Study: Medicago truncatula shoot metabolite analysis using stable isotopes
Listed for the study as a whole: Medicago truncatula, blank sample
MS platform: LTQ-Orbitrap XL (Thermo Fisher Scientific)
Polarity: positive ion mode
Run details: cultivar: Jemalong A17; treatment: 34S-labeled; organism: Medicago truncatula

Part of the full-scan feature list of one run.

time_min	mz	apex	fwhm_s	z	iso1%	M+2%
15.74	228.123	3.5e5	9	1	11	-
15.74	135.101	1.7e5	6	-	-	-
15.74	243.183	1.4e5	7	2	27	-
15.74	353.144	1.1e5	11	1	16	-
15.77	458.139	1.7e5	9	1	21	-
15.77	424.254	1.6e5	9	-	-	-
15.77	456.144	1.2e5	7	1	20	-
15.79	297.154	3.1e5	9	1	14	-
15.79	168.054	2.3e5	9	-	-	-
15.79	170.539	1.7e5	9	-	-	-
15.79	283.079	1.7e5	9	1	11	-
15.79	231.170	1.6e5	9	-	-	-
15.79	278.123	1.6e5	9	-	-	-
15.79	345.049	1.1e5	9	-	-	-
15.82	414.083	4.2e5	9	1	15	-
15.82	261.144	3.4e5	9	-	-	-
15.82	335.110	2.0e5	9	-	-	-
15.82	229.155	1.8e5	17	1	14	-
15.82	247.129	1.7e5	11	1	11	-
15.82	243.134	1.3e5	9	-	-	-
15.85	203.139	3.9e5	19	1	9	-
15.85	112.076	1.3e5	17	-	-	-
15.88	180.063	2.7e5	17	1	8	-
15.88	140.071	1.8e5	17	1	9	-
15.88	368.155	1.4e5	11	1	14	-
15.88	205.542	1.2e5	10	-	-	-
15.92	195.088	4.6e5	24	-	-	-
15.92	394.219	2.3e5	8	2	35	-
15.92	337.089	1.8e5	8	-	-	-
15.92	177.031	1.2e5	8	-	-	-
15.92	256.850	1.0e5	8	3	48	-
15.95	342.176	1.8e5	8	-	-	-
15.95	347.131	1.3e5	8	-	-	-
15.98	353.134	2.1e5	8	-	-	-
15.98	348.176	1.7e5	8	-	-	-
16.02	281.159	1.9e5	8	-	-	-
16.02	119.107	1.5e5	127	-	-	-
16.02	303.141	1.0e5	8	-	-	-
16.05	133.061	5.6e5	13	-	-	-
16.05	102.034	3.6e5	164	-	-	-
16.05	228.050	1.8e5	13	1	11	-
16.05	221.138	1.6e5	9	-	-	-
16.05	185.117	1.4e5	9	-	-	-
16.05	413.202	1.2e5	9	-	-	-
16.09	444.160	4.2e5	13	1	20	-
16.09	442.164	3.4e5	10	1	21	-
16.09	458.140	1.7e5	10	-	-	-
16.09	456.144	1.0e5	10	1	22	-
16.12	216.123	1.3e5	10	-	-	-
16.12	354.140	1.2e5	15	1	13	-
16.16	340.114	5.9e5	10	1	14	-
16.16	305.077	5.5e5	10	1	15	-
16.16	323.087	4.7e5	10	1	17	-
16.16	171.149	4.5e5	54	-	-	-
16.16	321.118	3.6e5	10	1	16	-
16.16	361.111	3.5e5	10	1	14	-
16.16	303.108	2.6e5	10	1	16	-
16.16	345.069	2.5e5	10	1	15	-
16.16	339.129	1.7e5	8	1	12	-
16.16	453.197	1.2e5	10	-	-	-
16.16	302.207	1.1e5	8	-	-	-
16.19	375.126	3.9e5	13	1	17	-
16.19	249.060	3.6e5	10	1	9	-
16.19	196.049	1.5e5	15	2	17	-
16.19	309.118	1.5e5	10	-	-	-
16.19	231.050	1.2e5	10	-	-	-
16.23	331.100	4.1e5	10	1	13	-
16.23	384.150	1.7e5	8	-	-	-
16.23	483.209	1.5e5	11	-	-	-
16.23	215.063	1.0e5	13	-	-	-
16.26	363.162	3.2e5	8	1	12	-
16.26	335.134	2.4e5	17	1	19	-
16.26	426.570	1.4e5	8	3	57	-
16.26	320.179	1.2e5	8	-	-	-
16.30	370.171	3.2e5	19	1	19	-
16.30	353.135	1.1e5	9	-	-	-
16.33	229.155	3.3e5	17	1	12	-
16.33	291.082	2.1e5	11	-	-	-
16.33	281.099	1.5e5	9	-	-	-
16.33	309.144	1.4e5	11	-	-	-
16.33	467.177	1.4e5	9	-	-	-
16.37	231.170	2.5e5	9	-	-	-
16.37	256.850	9.9e4	6	-	-	-
16.41	239.149	2.5e5	11	-	-	-
16.41	336.093	2.3e5	13	1	12	-
16.41	284.207	2.0e5	11	-	-	-
16.41	256.175	1.8e5	11	-	-	-
16.41	319.066	1.8e5	11	1	11	-
16.41	261.131	1.3e5	11	-	-	-
16.41	341.048	1.1e5	13	-	-	-
16.44	368.155	5.9e5	12	1	16	-
16.44	166.086	5.0e5	139	-	-	-
16.44	373.111	2.1e5	12	1	15	-
16.44	253.118	2.1e5	10	-	-	-
16.47	524.143	2.5e5	8	1	23	-
16.51	163.097	6.2e5	8	1	9	-
16.51	202.565	4.5e5	10	2	18	-
16.51	191.057	3.3e5	10	2	12	-
16.51	117.091	2.3e5	8	-	-	-
16.51	666.318	2.3e5	8	-	-	-
